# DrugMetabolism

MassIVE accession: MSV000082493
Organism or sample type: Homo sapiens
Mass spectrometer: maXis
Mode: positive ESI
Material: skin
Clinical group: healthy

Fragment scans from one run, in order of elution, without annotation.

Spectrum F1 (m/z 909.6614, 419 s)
**high, > 33 %** 233.1722, 175.1301, 117.0856, 291.2154, 115.0725, 87.0370, 204.1509, 101.0893, 108.0793, 262.1958
**mid, 8–33 %** 349.2605, 137.1043, 407.2970, 157.1205, 378.2812, 261.1369, 166.1267, 905.1226, 99.0747, 146.1113, 541.3994, 358.2604

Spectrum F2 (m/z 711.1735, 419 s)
**high, > 33 %** 365.1345, 366.1400, 707.5797, 195.1464, 708.5880, 117.0844, 166.1254, 709.5915
**mid, 8–33 %** 215.1447, 708.4812, 273.1802, 227.1967, 108.0786, 185.1112, 707.5175, 224.1663, 349.2677, 233.1656, 427.3062, 101.0868, 157.1202, 281.2476

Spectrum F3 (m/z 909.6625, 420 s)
**high, > 33 %** 233.1716, 175.1293, 291.2135, 117.0870, 115.0692, 157.1178, 262.1938
**mid, 8–33 %** 166.1242, 349.2630, 204.1526, 320.2311, 159.1334, 407.3049, 101.0894, 483.3491, 195.1465, 99.0760, 173.1124, 231.1563, 87.0358, 349.7683, 378.2763

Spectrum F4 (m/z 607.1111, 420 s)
**high, > 33 %** 117.0879, 175.1309, 115.0688, 108.0817, 155.0768, 233.1749, 137.1011, 291.2176, 175.0870, 166.1231
**mid, 8–33 %** 290.1532, 157.1194, 232.1103, 99.0727, 101.0927, 386.2282, 213.7878, 193.7717, 483.3426, 174.0716, 358.1978, 233.1285

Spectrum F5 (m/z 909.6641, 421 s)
**high, > 33 %** 175.1303, 117.0853, 233.1714, 204.1526
**mid, 8–33 %** 349.2573, 101.0901, 108.0828, 291.2171, 137.1042, 407.3044, 262.1950, 87.0387, 99.0752, 387.2812, 157.1222, 166.1228, 905.6313, 262.7079, 115.0696, 367.2616, 159.1357, 329.2465

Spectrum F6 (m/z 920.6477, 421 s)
**high, > 33 %** 917.1252, 916.6176, 175.1287, 917.6223, 918.1240, 273.1883, 117.0843, 215.1432
**mid, 8–33 %** 233.1715, 214.1367, 737.5097, 101.0900, 331.2266, 505.3371, 795.5479, 503.3176, 621.4073, 563.3719, 157.1147, 186.1216, 244.1650, 99.0761

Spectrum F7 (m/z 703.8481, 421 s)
**high, > 33 %** 365.1379, 117.0847
**mid, 8–33 %** 175.1324, 233.1760, 366.1350, 108.0800, 166.1284, 99.0742, 87.0379, 137.1014, 115.0710, 195.1475, 255.2346, 194.1056
**low, ≤ 8 %** 309.2792, 215.1420, 118.0905, 157.1179, 349.2452, 176.1237, 291.2150, 581.4213

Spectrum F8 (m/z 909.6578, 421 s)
**high, > 33 %** 175.1302, 233.1717, 117.0855, 291.2159
**mid, 8–33 %** 115.0692, 159.1343, 157.1193, 204.1527, 349.2593, 137.1018, 195.1458, 99.0751, 262.1940, 87.0383, 224.1681, 101.0900, 108.0802, 425.3088, 483.3444, 291.7244, 599.4387, 215.1607

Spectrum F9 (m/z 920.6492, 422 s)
**high, > 33 %** 917.1244, 916.6225, 117.0849, 917.6219, 244.1656, 186.1205, 918.1288, 273.1831, 175.1302
**mid, 8–33 %** 233.1731, 563.3732, 795.5494, 215.1435, 621.4246, 302.2090, 101.0899, 505.3389, 679.4636, 159.1337, 157.1180, 447.2955, 735.4800

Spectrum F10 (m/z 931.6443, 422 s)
**high, > 33 %** 931.6448
**mid, 8–33 %** 929.1738, 929.6628
**low, ≤ 8 %** 175.1298, 928.6573, 928.1555, 115.0699, 737.4928, 186.1226, 87.0388, 313.7310, 157.1177, 621.4120, 563.3777, 911.6360, 445.2740, 159.1355, 351.2511, 795.5405, 301.2043, 679.4555, 101.0899

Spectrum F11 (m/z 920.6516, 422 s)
**high, > 33 %** 917.1205, 916.6189, 917.6185, 117.0873, 244.1649, 157.1180, 273.1848, 175.1298, 186.1219, 215.1424
**mid, 8–33 %** 233.1719, 302.2087, 101.0894, 737.4992, 99.0738, 389.2638, 621.4205, 115.0709, 264.1805, 918.1267, 206.1369, 795.5496

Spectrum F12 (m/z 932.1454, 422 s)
**high, > 33 %** 932.1429, 930.6375
**mid, 8–33 %** 929.1694, 929.6633, 930.1705
**low, ≤ 8 %** 928.1533, 175.1286, 621.4227, 679.4516, 563.3779, 853.5839, 157.1170, 233.1678, 117.0856, 215.1420, 737.4981, 186.1217, 389.2765, 447.3007, 235.1551, 505.3337, 302.2045

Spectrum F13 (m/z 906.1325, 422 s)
**high, > 33 %** 902.6240, 903.1217, 903.6282, 233.1742
**mid, 8–33 %** 117.0863, 175.1290, 904.1245, 166.1254, 101.0902, 108.0804, 291.2163, 115.0698, 87.0371, 262.1942, 99.0760, 349.2555, 157.1199, 204.1531, 195.1452, 904.6188, 200.1204, 137.1033

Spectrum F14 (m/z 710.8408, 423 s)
**high, > 33 %** 365.1378
**mid, 8–33 %** 707.5756, 117.0861, 366.1365, 215.1435, 708.5824, 166.1254, 234.8299, 195.8047, 235.1700, 447.3060, 331.2075
**low, ≤ 8 %** 186.1182, 159.1357, 108.0810, 707.5001, 177.1097, 99.0741, 101.0912, 137.1024, 87.0376, 389.2457

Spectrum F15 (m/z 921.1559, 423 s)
**high, > 33 %** 917.1165, 917.6214, 273.1866, 175.1298, 117.0857, 244.1632, 302.2073, 331.2292, 215.1417, 916.6190, 233.1726, 157.1199, 737.5018, 186.1229, 115.0710, 447.2987, 99.0745
**mid, 8–33 %** 360.2512, 505.3393, 302.7071, 679.4619, 101.0898

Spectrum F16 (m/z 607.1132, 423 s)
**high, > 33 %** 175.1296, 117.0858, 108.0809, 137.1037, 233.1691
**mid, 8–33 %** 166.1260, 99.0752, 157.1188, 115.0712, 101.0884, 118.0901, 87.0368, 204.1541, 159.1338, 176.1342, 262.1924, 193.7743
**low, ≤ 8 %** 138.1037, 425.3126, 227.2008, 605.5144, 231.1575

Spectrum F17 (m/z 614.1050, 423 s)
**high, > 33 %** 108.0804, 175.1304, 233.1749, 117.0860, 137.1047, 273.1887, 283.2608, 166.1258
**mid, 8–33 %** 195.1462, 215.1433, 81.0238, 447.2935, 563.3711, 115.0697, 195.8022, 244.1681, 186.1198, 157.1014, 389.2490, 291.2143, 187.1253, 506.3318

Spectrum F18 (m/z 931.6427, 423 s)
**high, > 33 %** 931.6446
**mid, 8–33 %** 929.6674, 929.1686
**low, ≤ 8 %** 186.1237, 928.6635, 175.1290, 101.0893, 911.6257, 737.4898, 99.0737, 621.4227, 215.1471, 928.1673, 447.2900, 117.0865, 853.6009, 795.5421, 506.3512, 87.0389, 505.3267, 679.4731, 796.5546

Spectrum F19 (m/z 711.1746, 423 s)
**high, > 33 %** 365.1308, 175.1292, 366.1388, 707.5822, 708.5892, 709.5880, 233.1705, 117.0847, 99.0739, 137.1022
**mid, 8–33 %** 166.1258, 215.1515, 234.8293, 447.2946, 195.1453, 273.1896, 407.2960, 81.0267, 281.2456, 253.1944, 679.4744, 108.0795

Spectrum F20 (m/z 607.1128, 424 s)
**high, > 33 %** 117.0859, 108.0805, 175.1293, 137.1035, 233.1715, 99.0772
**mid, 8–33 %** 115.0695, 291.2179, 87.0378, 166.1251, 157.1182, 101.0898, 118.0916, 195.1447, 425.3124, 262.1978, 367.2686
**low, ≤ 8 %** 204.1610, 483.3586, 541.3895, 234.1752, 605.5057

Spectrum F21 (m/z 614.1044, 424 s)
**high, > 33 %** 175.1296, 108.0806, 137.1027, 233.1737, 166.1245, 117.0850, 215.1469, 283.2625
**mid, 8–33 %** 447.2867, 99.0741, 195.1461, 563.3699, 87.0384, 101.0914, 505.3391, 81.0241, 157.1206, 186.1208, 224.1711, 259.8502, 291.2126, 196.1371

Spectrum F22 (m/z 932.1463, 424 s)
**high, > 33 %** 932.1459
**mid, 8–33 %** 930.6370, 929.1686, 929.6692
**low, ≤ 8 %** 930.1755, 621.4213, 795.5481, 117.0863, 737.5089, 447.2921, 99.0753, 563.3713, 186.1223, 853.5883, 679.4674, 215.1442, 505.3300, 157.1178, 331.2196, 912.6306, 273.1851, 680.4753

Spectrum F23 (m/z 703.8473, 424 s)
**high, > 33 %** 365.1361, 117.0853, 175.1292, 108.0799, 233.1723
**mid, 8–33 %** 99.0726, 115.0690, 137.1033, 291.2168, 157.1171, 166.1251, 366.1384, 87.0359, 541.4052, 195.1477, 292.2143
**low, ≤ 8 %** 349.2814, 425.3239, 309.2802, 349.2496, 118.0915, 251.1832

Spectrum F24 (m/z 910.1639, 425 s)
**high, > 33 %** 175.1301, 233.1727, 117.0860, 291.2153, 262.1947, 204.1516, 115.0703, 166.1242
**mid, 8–33 %** 349.2569, 157.1176, 108.0806, 137.1024, 99.0745, 101.0894, 87.0383, 195.1472, 425.3113, 320.2371, 599.4361, 291.7199, 407.3002, 231.1573

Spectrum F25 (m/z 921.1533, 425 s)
**high, > 33 %** 273.1849, 917.1213, 244.1636, 175.1295, 302.2054, 737.4969, 917.6203, 215.1434, 563.3808, 117.0851, 679.4586, 505.3342, 186.1195, 157.1176, 621.4200, 795.5422, 447.2968, 157.1035, 233.1730, 101.0904, 853.5891, 115.0703

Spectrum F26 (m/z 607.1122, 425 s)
**high, > 33 %** 117.0857, 108.0811, 175.1296, 233.1723, 137.1023
**mid, 8–33 %** 87.0383, 115.0709, 99.0744, 166.1237, 157.1200, 195.1448, 204.1505, 118.0899, 291.2180, 159.1339, 262.1951, 101.0904, 292.2167, 251.1843, 367.2678, 349.2615, 599.4400

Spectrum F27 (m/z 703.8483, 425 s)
**high, > 33 %** 365.1369, 117.0858, 175.1279, 137.1026, 108.0796, 115.0716, 166.1257
**mid, 8–33 %** 233.1710, 87.0376, 291.2152, 366.1428, 101.0914, 99.0736, 157.1187, 407.3002, 195.1488, 542.3957, 215.1597, 204.1463, 173.1146, 176.1349, 361.8755

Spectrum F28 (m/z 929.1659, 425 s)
**high, > 33 %** 929.1639
**mid, 8–33 %** 175.1279, 795.5384, 447.2928, 117.0860, 505.3329, 621.4258, 157.1188, 273.1847, 563.3774, 679.4583, 389.2485, 737.5037, 115.0677, 186.1166, 921.1605, 853.5795, 99.0756, 429.2818, 912.6131, 506.3355, 101.0916

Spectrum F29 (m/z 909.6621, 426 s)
**high, > 33 %** 233.1726, 175.1301, 117.0865, 291.2162, 204.1522, 262.1956
**mid, 8–33 %** 137.1022, 166.1244, 320.2376, 115.0697, 157.1202, 108.0806, 101.0911, 99.0750, 195.1468, 349.2575, 87.0379, 159.1339, 425.3105, 541.3943, 407.2996, 173.1138

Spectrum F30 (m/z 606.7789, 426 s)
**high, > 33 %** 117.0852, 175.1300, 108.0809, 233.1728, 137.1020
**mid, 8–33 %** 166.1229, 115.0702, 99.0749, 87.0381, 291.2179, 483.3503, 157.1184, 195.1469, 173.1131, 176.1325, 349.2572, 407.3056
**low, ≤ 8 %** 425.3115, 101.0897, 367.2649, 251.1836, 309.2256

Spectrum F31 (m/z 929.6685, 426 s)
**high, > 33 %** 929.6656
**mid, 8–33 %** 186.1228, 447.2935, 679.4566, 737.4894, 233.1707, 621.4205, 563.3813, 117.0867, 389.2475, 921.1523, 215.1422, 853.5887, 795.5496, 273.1891, 157.1180, 244.1604, 505.3549, 921.6514, 101.0921, 87.0366, 738.5092

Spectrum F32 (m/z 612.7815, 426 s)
**high, > 33 %** 117.0859, 108.0796, 166.1235, 195.1476, 175.1296, 137.1028, 233.1755, 215.1471
**mid, 8–33 %** 186.1203, 157.1206, 195.8012, 99.0755, 273.1971, 115.0699, 447.2877, 283.2599, 224.1675, 389.2503, 505.3337, 196.1346, 81.0244, 244.1644

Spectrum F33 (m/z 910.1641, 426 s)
**high, > 33 %** 175.1301, 233.1730, 117.0862, 291.2161, 262.1940
**mid, 8–33 %** 101.0901, 137.1018, 157.1189, 99.0739, 115.0701, 204.1509, 166.1241, 108.0806, 349.2564, 195.1457, 320.2362, 407.3004, 159.1334, 367.2679, 425.3096, 465.3409, 224.1676

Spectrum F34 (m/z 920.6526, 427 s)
**high, > 33 %** 117.0865, 175.1288, 244.1631, 273.1857, 737.4998, 563.3743, 186.1206, 447.2962, 621.4165, 215.1431, 916.6194, 795.5420, 233.1723, 302.2078, 505.3315, 917.1203, 679.4595, 389.2560, 157.1185, 853.5876, 331.2297, 360.2473

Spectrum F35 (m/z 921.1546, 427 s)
**high, > 33 %** 273.1860, 244.1635, 302.2075, 117.0855, 215.1439, 175.1292, 447.2943, 186.1210, 331.2278, 621.4185, 233.1717, 795.5426, 101.0906, 563.3802, 737.5029, 679.4559, 505.3376, 853.5905, 389.2638, 360.2499, 157.1195, 99.0749

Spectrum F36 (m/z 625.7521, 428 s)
**high, > 33 %** 622.0291, 623.0320
**mid, 8–33 %** 624.0341
**low, ≤ 8 %** 540.0044, 558.0158, 393.9709, 245.9337, 541.0074, 477.9894, 475.9931, 213.1177, 455.9857, 413.9763, 331.9527, 193.7692, 117.0878

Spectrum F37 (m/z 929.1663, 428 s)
**high, > 33 %** 929.1688, 505.3360
**mid, 8–33 %** 447.2959, 679.4637, 795.5396, 117.0857, 621.4186, 737.4977, 911.6205, 563.3755, 244.1665, 926.6859, 853.5879, 233.1690, 175.1298, 186.1211, 739.5104, 215.1420, 273.1849, 564.3853, 738.5031, 302.2092

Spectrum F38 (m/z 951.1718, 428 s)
**high, > 33 %** 273.1858, 186.1219, 447.2928, 302.2057, 233.1725, 244.1650, 175.1293, 360.2486, 621.4196, 679.4559, 737.5042, 563.3833, 389.2691
**mid, 8–33 %** 215.1422, 505.3420, 920.6527, 331.2261, 117.0877, 476.3343, 921.1545, 622.4272, 418.2913

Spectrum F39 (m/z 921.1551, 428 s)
**high, > 33 %** 273.1850, 215.1435, 302.2072, 175.1297, 244.1641, 117.0859, 186.1211, 331.2268, 621.4187, 233.1726, 737.5032, 795.5435, 505.3361, 360.2480, 101.0900, 679.4608, 99.0748, 563.3793, 389.2664, 157.1175, 447.2984
**mid, 8–33 %** 853.5878

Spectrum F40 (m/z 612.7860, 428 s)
**high, > 33 %** 175.1287, 108.0805, 166.1238, 117.0861, 137.1023, 233.1716, 215.1475, 115.0711, 447.2906
**mid, 8–33 %** 186.1210, 99.0727, 157.1182, 195.1479, 389.2504, 244.1629, 505.3330, 81.0247, 253.8442, 283.2605, 235.1595, 563.3787, 196.1344

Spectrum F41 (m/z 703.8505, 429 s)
**high, > 33 %** 117.0857, 175.1286, 365.1336, 115.0692, 233.1720, 108.0801, 157.1191, 137.1018
**mid, 8–33 %** 349.2597, 366.1345, 166.1250, 159.1336, 87.0379, 407.2946, 101.0897, 195.1441, 291.2134, 99.0736, 542.3940, 224.1646, 146.1048, 292.2211

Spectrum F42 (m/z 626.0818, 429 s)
**high, > 33 %** 623.0309
**mid, 8–33 %** 622.0272, 624.0361
**low, ≤ 8 %** 213.1165, 541.0071, 193.7705, 117.0864, 175.1281, 233.1719, 540.0071, 261.1307, 157.1187, 477.9883, 115.0705, 559.0237

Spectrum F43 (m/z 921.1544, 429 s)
**high, > 33 %** 273.1874, 244.1634, 175.1298, 186.1214, 117.0862, 215.1429, 302.2068, 679.4608, 331.2278, 621.4175, 447.2923, 737.5034, 563.3776, 233.1727, 505.3365, 389.2566, 360.2497, 795.5411, 157.1179, 99.0751, 101.0908
**mid, 8–33 %** 853.5823

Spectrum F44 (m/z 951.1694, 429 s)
**high, > 33 %** 273.1835, 621.4192, 795.5435, 331.2305, 563.3759, 186.1221, 302.2066, 117.0867, 679.4611, 175.1292, 389.2552, 447.2919, 215.1395, 233.1741, 505.3380, 737.5031, 920.6497, 101.0924, 206.1376, 99.0758, 360.2512, 921.1465

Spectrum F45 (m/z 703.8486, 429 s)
**high, > 33 %** 117.0851, 365.1360, 175.1310, 108.0818, 233.1737
**mid, 8–33 %** 137.1015, 291.2179, 204.1507, 166.1265, 101.0917, 87.0375, 99.0751, 115.0726, 309.2747, 348.2549, 366.1347, 157.1188, 176.1333, 483.3548, 173.1143, 425.3152, 367.2682

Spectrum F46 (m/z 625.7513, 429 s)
**high, > 33 %** 622.0286, 623.0317
**mid, 8–33 %** 624.0325, 540.0051
**low, ≤ 8 %** 558.0173, 477.9911, 475.9944, 393.9684, 541.0078, 213.1177, 245.9337, 175.1286, 193.7712, 413.9771, 232.1129, 331.9521

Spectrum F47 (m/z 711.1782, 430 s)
**high, > 33 %** 175.1309, 117.0852, 166.1252, 137.1019, 365.1370, 108.0808, 215.1504, 195.1435, 233.1698, 157.1187, 273.1877, 447.2944, 115.0698, 366.1381
**mid, 8–33 %** 234.8312, 253.8450, 291.2155, 99.0742, 563.3801, 505.3307, 101.0896, 707.5779

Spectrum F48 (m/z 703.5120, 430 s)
**high, > 33 %** 117.0858, 175.1301, 233.1729, 365.1355, 108.0800
**mid, 8–33 %** 137.1029, 99.0750, 157.1187, 115.0712, 349.2559, 367.2688, 195.1428, 234.1829, 291.2214, 101.0896, 166.1237, 366.1474
**low, ≤ 8 %** 118.0920, 262.1943, 657.4929, 87.0382, 204.1559

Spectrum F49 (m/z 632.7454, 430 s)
**high, > 33 %** 629.0940, 629.4262, 629.7668, 632.7383
**mid, 8–33 %** 117.0845, 157.1181, 621.4183, 108.0805, 99.0743, 505.3388, 630.0967, 115.0704, 233.1722, 563.3749, 389.2581, 175.1290, 261.1339, 193.7702, 137.1039, 331.2062, 186.1278, 329.1932

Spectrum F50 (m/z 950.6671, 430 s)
**high, > 33 %** 117.0862, 233.1725, 175.1297, 737.4956, 215.1431, 505.3308, 621.4191, 563.3714, 273.1844, 447.2955, 186.1204, 795.5421, 679.4581, 244.1611, 920.6472, 99.0732, 302.2066, 331.2283, 389.2529, 853.5866
**mid, 8–33 %** 561.3589, 921.6509

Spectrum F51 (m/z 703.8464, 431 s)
**high, > 33 %** 117.0855, 175.1288, 233.1727, 365.1367, 166.1230, 108.0805
**mid, 8–33 %** 137.1017, 115.0691, 87.0383, 99.0749, 291.2177, 195.1461, 262.1914, 157.1204, 234.1783, 159.1312, 176.1338, 349.2552, 204.1548, 101.0905
**low, ≤ 8 %** 599.4375, 407.3002

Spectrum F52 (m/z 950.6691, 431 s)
**high, > 33 %** 273.1869, 505.3358, 244.1642, 679.4587, 117.0859, 331.2298, 563.3784, 389.2524, 175.1284, 302.2041, 157.1186, 737.5085, 621.4156, 291.2172, 795.5461, 215.1429, 447.2914, 157.0992, 853.6039
**mid, 8–33 %** 911.6218, 360.2486, 447.3167

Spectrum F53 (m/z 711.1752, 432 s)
**high, > 33 %** 175.1284, 117.0852, 365.1332, 233.1749, 157.1178, 108.0809, 99.0732, 166.1221, 115.0706, 195.1448, 87.0364, 366.1367, 215.1480, 137.1005, 447.2874, 224.1717, 679.4594
**mid, 8–33 %** 186.1231, 273.1947, 707.5749, 505.3409, 101.0925

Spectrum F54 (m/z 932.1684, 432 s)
**high, > 33 %** 929.1652, 929.6682, 930.1648, 679.4668
**mid, 8–33 %** 930.6680, 505.3365, 853.5839, 621.4099, 186.1201, 737.5111, 175.1278, 795.5491, 302.2073, 244.1619, 117.0859, 99.0741, 796.5410, 206.1360, 157.1201, 680.4620, 389.2521, 447.2906

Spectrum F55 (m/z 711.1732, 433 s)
**high, > 33 %** 175.1292, 117.0860, 108.0802, 365.1367, 137.1041, 166.1243, 157.1171, 233.1694, 366.1378, 99.0745, 115.0706
**mid, 8–33 %** 505.3342, 101.0910, 215.1496, 195.1442, 186.1216, 244.1702, 291.2172, 81.0252, 272.1817, 157.0952, 224.1819

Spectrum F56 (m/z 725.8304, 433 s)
**high, > 33 %** 725.8302, 117.0865, 175.1307
**mid, 8–33 %** 663.4519, 101.0908, 137.1035, 99.0739, 108.0833, 232.1123, 607.3870, 115.0706, 186.1205, 166.1244, 273.1938, 233.1731, 467.3086, 502.2993, 204.1482, 215.1653, 291.2115, 447.2957, 203.0821

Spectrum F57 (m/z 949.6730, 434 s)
**high, > 33 %** 946.1392, 945.6337, 175.1303, 946.6392, 117.0872, 273.1869, 302.2053
**mid, 8–33 %** 737.4968, 331.2262, 233.1697, 157.1190, 244.1660, 185.1129, 563.3778, 505.3413, 621.4244, 186.1215, 215.1662, 99.0745, 159.1363, 921.1541, 447.2949

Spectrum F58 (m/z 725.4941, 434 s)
**high, > 33 %** 725.5002, 175.1315, 117.0851, 108.0796, 233.1706
**mid, 8–33 %** 663.4438, 203.0911, 137.1033, 664.4630, 87.0373, 175.0895, 607.3864, 349.2503, 261.1369, 213.7821, 81.0635, 524.3373, 99.0747, 328.1802, 115.0689, 291.2136, 191.0099

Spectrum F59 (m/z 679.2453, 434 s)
**high, > 33 %** 365.1341, 337.1013
**mid, 8–33 %** 366.1396, 338.1071
**low, ≤ 8 %** 367.1347, 339.1133, 677.5059

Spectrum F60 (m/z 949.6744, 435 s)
**high, > 33 %** 946.1447, 945.6445, 175.1299, 946.6456, 186.1182, 302.2067, 947.1459, 737.5004, 233.1755, 117.0874, 505.3353
**mid, 8–33 %** 679.4561, 360.2504, 331.2249, 244.1628, 621.4231, 447.3030, 157.1168, 795.5422, 273.1876, 302.7055, 735.4873

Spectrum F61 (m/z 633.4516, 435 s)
**high, > 33 %** 117.0864, 108.0792, 175.1285, 137.1001, 283.2589, 215.1558
**mid, 8–33 %** 233.1681, 389.2545, 87.0358, 224.1654, 166.1243, 186.1180, 115.0696, 272.1791, 562.3699, 244.1622, 506.3309, 195.7993, 505.3348, 563.3805, 621.4126, 387.2377

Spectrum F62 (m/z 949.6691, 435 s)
**high, > 33 %** 946.1396, 945.6446, 946.6434, 947.1441, 117.0865, 175.1275, 273.1859, 115.0696
**mid, 8–33 %** 186.1209, 233.1751, 99.0743, 215.1436, 447.2916, 244.1665, 302.2052, 795.5515, 101.0916, 157.1027, 311.2208, 911.6177, 853.5789, 389.2469

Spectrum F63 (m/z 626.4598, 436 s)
**high, > 33 %** 623.0306
**mid, 8–33 %** 624.0325, 117.0857, 175.1306, 108.0811, 233.1714
**low, ≤ 8 %** 137.1033, 166.1256, 622.0260, 541.0053, 195.1443, 99.0756, 291.2141, 115.0708, 157.1193, 559.0228, 173.1158
